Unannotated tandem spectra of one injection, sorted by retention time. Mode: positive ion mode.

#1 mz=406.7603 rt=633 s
* 89.060 , 100
* 133.086 , 60

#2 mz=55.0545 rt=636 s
* 51.023 , 2
* 53.002 , 18
* 53.039 , 35
* 55.054 , 100

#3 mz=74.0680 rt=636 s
* 53.937 , 5
* 55.163 , 4
* 56.050 , 28
* 56.058 , 100
* 57.034 , 14
* 59.521 , 27
* 63.989 , 6
* 68.526 , 22
* 69.027 , 6
* 71.029 , 14
* 72.028 , 6
* 74.068 , 21

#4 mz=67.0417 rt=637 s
* 53.002 , 48
* 57.405 , 24
* 60.907 , 26
* 61.381 , 26
* 64.348 , 26
* 65.039 , 100

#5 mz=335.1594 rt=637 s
* 70.066 , 5
* 83.086 , 7
* 124.075 , 8
* 126.091 , 100
* 136.076 , 6
* 143.913 , 5
* 150.091 , 18
* 162.054 , 28
* 166.086 , 18
* 168.102 , 7
* 182.080 , 7
* 192.065 , 8
* 192.102 , 9
* 210.112 , 83
* 230.118 , 8
* 271.144 , 13
* 275.175 , 8
* 287.138 , 29
* 289.154 , 37
* 299.138 , 9
* 305.149 , 13
* 317.147 , 33

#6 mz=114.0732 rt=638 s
* 71.029 , 3
* 72.081 , 3
* 72.937 , 31
* 73.047 , 21
* 79.021 , 2
* 90.948 , 18
* 91.057 , 100
* 93.037 , 3
* 108.958 , 5

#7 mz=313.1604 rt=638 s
* 119.049 , 3
* 147.044 , 100
* 149.059 , 65
* 173.059 , 2
* 201.054 , 4
* 219.065 , 6
* 253.085 , 10
* 267.101 , 3
* 271.096 , 13
* 277.085 , 11
* 295.096 , 32
* 313.162 , 19

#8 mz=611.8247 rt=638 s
* 54.028 , 3
* 67.926 , 8
* 67.980 , 6
* 68.038 , 2
* 89.060 , 5
* 133.086 , 3
* 142.086 , 3
* 166.086 , 2
* 345.180 , 38
* 346.183 , 5
* 470.264 , 100
* 471.267 , 18
* 486.259 , 57
* 487.262 , 10
* 593.330 , 3
* 611.825 , 92

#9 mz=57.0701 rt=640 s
* 53.003 , 100

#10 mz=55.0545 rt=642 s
* 51.023 , 2
* 53.002 , 17
* 53.039 , 37
* 55.054 , 100

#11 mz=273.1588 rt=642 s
* 92.080 , 3
* 130.065 , 3
* 144.080 , 4
* 146.060 , 2
* 148.075 , 12
* 168.080 , 13
* 183.080 , 2
* 188.071 , 12
* 196.112 , 18
* 200.070 , 2
* 200.143 , 15
* 209.174 , 2
* 210.126 , 8
* 214.086 , 6
* 227.070 , 3
* 227.181 , 2
* 231.065 , 7
* 245.081 , 4
* 255.064 , 4
* 255.175 , 3
* 256.133 , 100
* 256.161 , 3

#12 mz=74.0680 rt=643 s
* 56.050 , 25
* 56.058 , 100
* 57.034 , 9
* 59.521 , 24
* 60.520 , 8
* 68.526 , 27
* 69.525 , 11
* 71.029 , 17
* 71.530 , 13
* 72.028 , 13
* 74.068 , 22

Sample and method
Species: Homo sapiens
Sample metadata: treatment: omnivore diet; method: LC-MS/MS positive, data-dependent MS2 setting IE2; extract: wet; material: stool
Dataset: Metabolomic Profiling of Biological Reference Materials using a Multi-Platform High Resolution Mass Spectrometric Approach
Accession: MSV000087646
